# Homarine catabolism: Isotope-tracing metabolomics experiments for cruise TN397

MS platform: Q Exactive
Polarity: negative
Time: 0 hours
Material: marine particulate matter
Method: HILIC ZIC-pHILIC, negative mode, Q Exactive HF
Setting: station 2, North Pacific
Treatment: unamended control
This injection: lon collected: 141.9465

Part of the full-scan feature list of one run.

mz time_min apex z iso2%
228.0887 4.47 7.4e4 - -
126.0662 4.47 6.8e4 - -
126.0299 4.47 6.8e4 - -
108.0444 4.47 6.7e4 - -
135.0191 4.47 6.6e4 - -
99.0552 4.47 6.6e4 - -
159.0768 4.47 5.5e4 - -
178.0727 4.47 5.2e4 - -
97.0031 4.47 4.5e4 - -
99.0076 4.47 4.3e4 - -
61.9981 4.48 1.5e5 - -
125.0710 4.50 9.4e4 - -
116.0342 4.50 6.8e4 - -
110.0712 4.50 6.4e4 - -
211.0734 4.50 6.2e4 - -
164.0651 4.50 5.6e4 - -
132.0386 4.50 4.6e4 - -
61.0045 4.51 1.0e5 - -
115.0057 4.53 6.0e4 - -
215.0093 4.54 5.5e4 - -
61.0270 4.56 1.0e5 - -
112.0393 4.57 6.5e4 - -
239.1398 4.57 6.1e4 - -
248.7659 4.57 5.8e4 - -
213.0891 4.59 1.2e5 - -
214.0800 4.59 9.4e4 - -
164.0709 4.60 3.1e5 - -
256.2363 4.60 1.8e5 - -
90.0266 4.60 1.1e5 - -
154.9465 4.60 5.2e4 - -
239.1128 4.62 5.5e4 - -
214.0803 4.63 9.6e4 - -
189.0887 4.63 4.8e4 - -
159.0767 4.63 4.6e4 - -
226.9642 4.65 4.6e4 - -
61.0011 4.68 4.4e5 - -
93.0446 4.68 1.1e5 - -
179.0567 4.68 9.7e4 - -
227.1045 4.68 6.1e4 - -
151.0504 4.68 5.8e4 - -
112.0141 4.68 5.8e4 - -
243.0997 4.68 4.3e4 - -
164.0458 4.69 1.0e5 - -
159.0302 4.69 6.6e4 - -
96.0191 4.69 5.5e4 - -
214.0776 4.69 4.8e4 - -
132.0194 4.69 4.6e4 - -
249.0980 4.71 9.3e4 - -
82.9598 4.71 7.1e4 - -
157.0113 4.71 5.0e4 - -
239.1398 4.72 5.7e4 - -
172.1211 4.75 5.7e4 - -
215.0095 4.75 5.3e4 - -
132.0386 4.75 5.0e4 - -
123.0301 4.75 4.3e4 - -
61.1154 4.77 2.9e5 - -
109.9409 4.77 1.1e5 - -
61.0430 4.80 5.8e4 - -
193.0725 4.80 4.6e4 - -
114.0549 4.82 5.9e4 - -
147.0554 4.82 5.0e4 - -
268.9459 4.83 7.2e4 - -
93.0194 4.83 6.1e4 - -
164.0651 4.86 5.2e4 - -
61.0031 4.89 6.7e4 - -
172.0701 4.89 4.3e4 - -
306.0691 4.91 4.4e4 - -
110.0236 4.92 8.7e4 - -
179.0567 4.92 5.2e4 - -
61.0272 4.94 1.2e5 - -
110.0712 4.94 8.8e4 - -
119.0433 4.94 6.8e4 - -
119.0478 4.94 6.8e4 - -
238.1275 4.95 5.4e4 - -
99.0553 4.95 5.1e4 - -
61.1154 4.97 2.5e5 - -
135.0383 4.97 6.4e4 - -
132.0386 4.97 6.2e4 - -
129.0448 4.97 5.2e4 - -
223.0738 4.97 5.2e4 - -
230.1046 4.97 5.0e4 - -
154.0613 4.99 7.6e4 - -
131.0433 5.00 7.7e4 - -
158.0544 5.00 5.0e4 - -
95.9790 5.02 5.4e5 - -
135.0496 5.02 9.6e4 - -
139.9371 5.03 1.1e5 - -
125.0710 5.03 7.3e4 - -
96.0443 5.05 8.2e4 - -
176.0935 5.05 8.1e4 - -
187.0982 5.05 5.9e4 - -
97.0031 5.05 4.5e4 - -
228.0888 5.06 8.6e4 - -
227.1047 5.06 6.1e4 - -
189.0887 5.06 5.4e4 - -
227.2016 5.06 5.3e4 - -
94.0035 5.08 9.3e4 - -
61.0047 5.08 6.3e4 - -
243.0997 5.08 6.3e4 - -
178.0728 5.08 6.1e4 - -
266.0895 5.12 1.0e5 - -
336.3276 5.12 8.5e4 - -
239.1128 5.12 4.7e4 - -
91.0389 5.15 6.6e4 - -
61.0430 5.15 4.6e4 - -
117.0196 5.17 1.2e5 - -
235.1212 5.17 1.0e5 - -
78.9177 5.17 6.7e4 - -
77.9684 5.17 6.6e4 - -
473.2830 5.17 6.1e4 - -
111.9364 5.17 5.3e4 - -
249.0461 5.17 4.8e4 - -
122.0238 5.17 4.4e4 - -
112.0141 5.19 5.5e4 - -
108.0322 5.19 4.7e4 - -
154.9465 5.20 5.3e4 - -
249.1781 5.22 5.3e4 - -
165.0186 5.23 6.9e4 - -
76.9868 5.25 5.0e5 - -
96.0192 5.25 8.5e4 - -
137.0710 5.25 8.4e4 - -
186.0779 5.26 5.4e5 - -
159.0668 5.26 5.3e5 - -
108.0192 5.26 5.0e5 - -
67.0289 5.26 4.9e5 - -
99.0188 5.26 4.5e5 - -
65.9974 5.26 4.4e5 - -
69.0082 5.26 4.4e5 - -
146.0714 5.26 4.3e5 - -
175.0618 5.26 4.3e5 - -
149.0459 5.26 4.2e5 - -
121.0397 5.26 4.0e5 - -
135.0666 5.26 4.0e5 - -
177.0775 5.26 3.8e5 - -
116.0243 5.26 3.7e5 - -
172.0621 5.26 3.6e5 - -
144.0558 5.26 3.5e5 - -
173.0825 5.26 3.5e5 - -
123.0665 5.26 2.7e5 - -
162.0777 5.26 2.6e5 - -
104.0243 5.26 2.6e5 - -
84.0079 5.26 2.4e5 - -
119.0604 5.26 2.4e5 - -
125.0346 5.26 2.3e5 - -
190.0728 5.26 2.3e5 - -
112.0505 5.26 2.2e5 - -
148.0620 5.26 2.1e5 - -
98.0348 5.26 2.1e5 - -
119.0240 5.26 2.0e5 - -
94.0399 5.26 2.0e5 - -
133.0397 5.26 1.9e5 - -
173.0461 5.26 1.9e5 - -
137.0347 5.26 1.8e5 - -
135.0302 5.26 1.8e5 - -
160.0620 5.26 1.8e5 - -
158.0463 5.26 1.8e5 - -
152.0457 5.26 1.8e5 - -
140.0456 5.26 1.8e5 - -
114.0186 5.26 1.7e5 - -
76.0028 5.26 1.7e5 - -
138.0300 5.26 1.7e5 - -
164.0821 5.26 1.6e5 - -
94.0035 5.26 1.6e5 - -
96.0080 5.26 1.6e5 - -
117.0196 5.26 1.5e5 - -
151.0616 5.26 1.5e5 - -
213.0890 5.26 1.5e5 - -
80.0242 5.26 1.5e5 - -
146.0463 5.26 1.5e5 - -
119.0352 5.26 1.4e5 - -
188.0934 5.26 1.4e5 - -
204.0887 5.26 1.4e5 - -
139.0504 5.26 1.3e5 - -
201.0890 5.26 1.3e5 - -
174.0665 5.26 1.2e5 - -
201.0777 5.26 1.2e5 - -
196.0624 5.26 1.2e5 - -
199.0734 5.26 1.2e5 - -
143.0352 5.26 1.2e5 - -
123.0189 5.26 1.2e5 - -
126.0299 5.26 1.1e5 - -
154.0613 5.26 1.1e5 - -
155.0355 5.26 1.1e5 - -
203.0932 5.26 1.1e5 - -
147.0303 5.26 1.0e5 - -
218.1045 5.26 1.0e5 - -
191.0569 5.26 1.0e5 - -
112.0393 5.26 9.9e4 - -
176.0934 5.26 9.9e4 - -
100.0029 5.26 9.1e4 - -
150.0300 5.26 9.0e4 - -
176.0571 5.26 9.0e4 - -
151.0504 5.26 7.9e4 - -
199.1699 5.26 7.7e4 - -
164.0571 5.26 7.4e4 - -
170.0465 5.26 7.2e4 - -
178.0614 5.26 6.9e4 - -
152.0821 5.26 6.8e4 - -
126.0662 5.26 6.6e4 - -
193.0726 5.26 6.6e4 - -
192.0886 5.26 6.2e4 - -
139.0615 5.26 6.1e4 - -
200.0572 5.26 5.6e4 - -
172.0703 5.26 5.5e4 - -
189.0888 5.26 5.5e4 - -
125.0458 5.26 5.3e4 - -
97.0031 5.26 5.2e4 - -
129.0547 5.26 5.2e4 - -
168.0771 5.26 4.8e4 - -
205.0726 5.26 4.6e4 - -
89.0133 5.28 2.8e5 - -
96.9837 5.28 1.2e5 - -
142.0401 5.28 1.2e5 - -
214.0805 5.28 9.6e4 - -
115.0502 5.28 8.8e4 - -
211.0735 5.28 8.1e4 - -
171.1383 5.28 7.2e4 - -
205.1593 5.29 1.5e5 - -
293.1763 5.29 7.7e4 - -
238.1276 5.29 6.0e4 - -
82.9598 5.29 5.9e4 - -
66.0166 5.29 5.8e4 - -
115.0058 5.29 5.7e4 - -
241.0842 5.29 4.8e4 - -
61.0174 5.31 5.2e5 - -
74.9895 5.31 6.8e4 - -
79.9562 5.34 1.3e5 - -
215.0094 5.34 6.0e4 - -
61.0368 5.37 8.8e4 - -
61.0359 5.39 1.5e5 - -
221.1545 5.39 5.4e4 - -
117.0196 5.42 1.0e5 - -
170.9961 5.42 8.6e4 - -
83.0433 5.46 9.3e4 - -
230.1047 5.46 6.7e4 - -
139.0615 5.46 6.6e4 - -
134.0543 5.46 5.9e4 - -
226.9577 5.46 5.5e4 - -
178.0727 5.46 4.8e4 - -
211.0733 5.46 4.7e4 - -
160.0700 5.46 4.4e4 - -
114.9352 5.49 1.2e5 - -
207.0658 5.49 8.8e4 - -
235.9533 5.49 6.4e4 - -
137.0710 5.49 5.0e4 - -
95.9826 5.49 4.5e4 - -
140.9853 5.51 5.6e4 - -
165.0185 5.51 5.4e4 - -
239.1130 5.51 4.3e4 - -
85.0283 5.52 3.1e5 - -
154.0865 5.52 1.1e5 - -
164.0569 5.52 7.3e4 - -
91.0209 5.55 2.7e5 - -
218.1046 5.55 5.2e4 - -
193.0725 5.55 4.8e4 - -
105.9823 5.57 6.2e4 - -
248.7662 5.57 5.9e4 - -
172.9572 5.60 2.2e5 - -
222.9698 5.61 5.3e4 - -
213.0889 5.63 1.1e5 - -
100.0029 5.63 7.0e4 - -
211.0734 5.63 6.3e4 - -
97.0031 5.63 5.2e4 - -
311.1690 5.64 6.4e4 - -
128.0342 5.66 3.2e5 - -
61.0042 5.66 9.5e4 - -
224.0939 5.69 4.8e4 - -
178.0728 5.69 4.3e4 - -
78.9656 5.71 6.1e4 - -
143.0353 5.72 7.5e4 - -
169.0511 5.72 7.1e4 - -
189.0888 5.72 6.5e4 - -
132.0386 5.72 5.5e4 - -
134.0462 5.74 1.4e5 - -
176.0822 5.74 7.6e4 - -
150.0299 5.74 7.4e4 - -
179.0568 5.74 6.1e4 - -
200.0573 5.74 6.1e4 - -
134.0543 5.74 5.5e4 - -
110.0712 5.74 5.4e4 - -
61.0430 5.77 6.2e4 - -
119.0434 5.78 6.1e4 - -
154.9465 5.80 8.8e4 - -
115.0057 5.80 6.1e4 - -
77.9684 5.81 7.4e4 - -
114.0549 5.81 4.7e4 - -
93.0195 5.83 6.1e4 - -
221.1544 5.83 5.2e4 - -
249.0977 5.83 4.8e4 - -
241.0843 5.84 4.9e4 - -
178.0615 5.84 4.6e4 - -
137.0457 5.86 8.9e4 - -
203.0933 5.86 8.9e4 - -
117.0447 5.86 8.9e4 - -
201.0890 5.86 7.8e4 - -
230.1047 5.86 7.1e4 - -
243.0997 5.86 4.7e4 - -
124.0584 5.86 4.5e4 - -
159.0766 5.86 4.5e4 - -
122.0543 5.86 4.3e4 - -
108.0322 5.86 4.3e4 - -
93.0002 5.87 6.1e4 - -
61.0175 5.92 5.2e5 - -
248.7660 5.93 7.5e4 - -
143.0354 5.93 6.3e4 - -
214.0801 5.95 8.5e4 - -
119.0478 5.96 7.0e4 - -
117.0195 5.98 1.5e5 - -
164.0570 5.98 5.6e4 - -
116.0342 5.98 5.6e4 - -
110.0712 5.98 5.0e4 - -
137.0710 5.98 4.9e4 - -
473.2831 5.98 4.7e4 - -
112.0141 5.98 4.6e4 - -
214.0386 5.99 5.7e4 - -
218.1045 5.99 5.2e4 - -
119.0433 6.01 6.5e4 - -
205.0725 6.01 5.6e4 - -
172.0703 6.01 4.3e4 - -
152.0378 6.03 2.3e5 - -
215.0096 6.03 6.1e4 - -
61.0269 6.06 9.1e4 - -
78.9177 6.07 4.9e4 - -
93.9718 6.09 8.1e4 - -
108.0320 6.09 5.0e4 - -
117.0910 6.10 5.4e4 - -
213.0891 6.13 1.2e5 - -
146.0543 6.13 1.2e5 - -
200.0573 6.13 8.6e4 - -
131.0434 6.13 7.2e4 - -
143.0354 6.13 6.9e4 - -
230.1047 6.13 5.0e4 - -
99.0553 6.13 4.3e4 - -
91.0389 6.15 2.8e5 - -
176.0822 6.18 6.1e4 - -
61.0011 6.19 3.7e5 - -
108.0443 6.19 5.4e4 - -
149.0540 6.19 4.5e4 - -
61.0359 6.21 1.1e5 - -
199.0733 6.21 8.1e4 - -
95.9790 6.22 5.0e5 - -
336.3274 6.22 5.6e4 - -
78.9656 6.22 5.4e4 - -
221.1544 6.22 4.8e4 - -
89.0133 6.24 2.5e5 - -
176.0571 6.24 6.2e4 - -
108.0192 6.25 3.5e5 - -
96.0079 6.25 1.3e5 - -
117.0196 6.25 1.0e5 - -
119.0352 6.25 8.9e4 - -
150.0300 6.25 7.8e4 - -
193.0725 6.25 7.6e4 - -
137.0710 6.25 7.2e4 - -
139.0615 6.25 6.7e4 - -
147.0555 6.25 6.5e4 - -
101.0345 6.25 6.0e4 - -
170.0465 6.25 5.3e4 - -
154.0613 6.25 5.1e4 - -
93.0195 6.25 4.8e4 - -
85.0031 6.25 4.7e4 - -
61.0173 6.27 4.9e5 - -
136.0394 6.28 5.3e5 - -
152.0014 6.28 1.5e5 - -
135.9700 6.28 1.1e5 - -
150.0163 6.28 6.9e4 - -
172.0066 6.30 2.1e5 - -
239.1399 6.30 8.8e4 - -
159.0766 6.30 6.1e4 - -
125.0710 6.33 6.0e4 - -
200.0572 6.33 5.8e4 - -
227.1046 6.33 5.0e4 - -
226.9531 6.34 4.8e4 - -
172.0703 6.34 4.5e4 - -
61.0015 6.36 2.8e5 - -
213.0891 6.37 1.1e5 - -
199.0734 6.37 9.3e4 - -
147.0302 6.37 7.5e4 - -
196.0624 6.37 7.0e4 - -
211.0733 6.37 6.8e4 - -
237.0891 6.37 6.6e4 - -
187.0731 6.37 6.2e4 - -
243.0999 6.37 6.0e4 - -
148.0701 6.37 5.0e4 - -
63.9913 6.37 4.8e4 - -
222.9697 6.37 4.3e4 - -
178.0728 6.39 4.6e4 - -
336.3272 6.40 4.8e4 - -
339.1232 6.47 5.4e4 - -
61.0012 6.48 3.0e5 - -
311.1687 6.48 4.6e4 - -
82.9598 6.50 4.9e4 - -
129.0547 6.50 4.9e4 - -
111.9363 6.51 4.4e4 - -
146.0544 6.54 9.2e4 - -
372.1051 6.54 6.3e4 - -
121.0397 6.56 2.2e5 - -
125.0346 6.56 2.1e5 - -
225.0890 6.56 1.1e5 - -
139.0615 6.56 7.5e4 - -
203.0933 6.56 7.4e4 - -
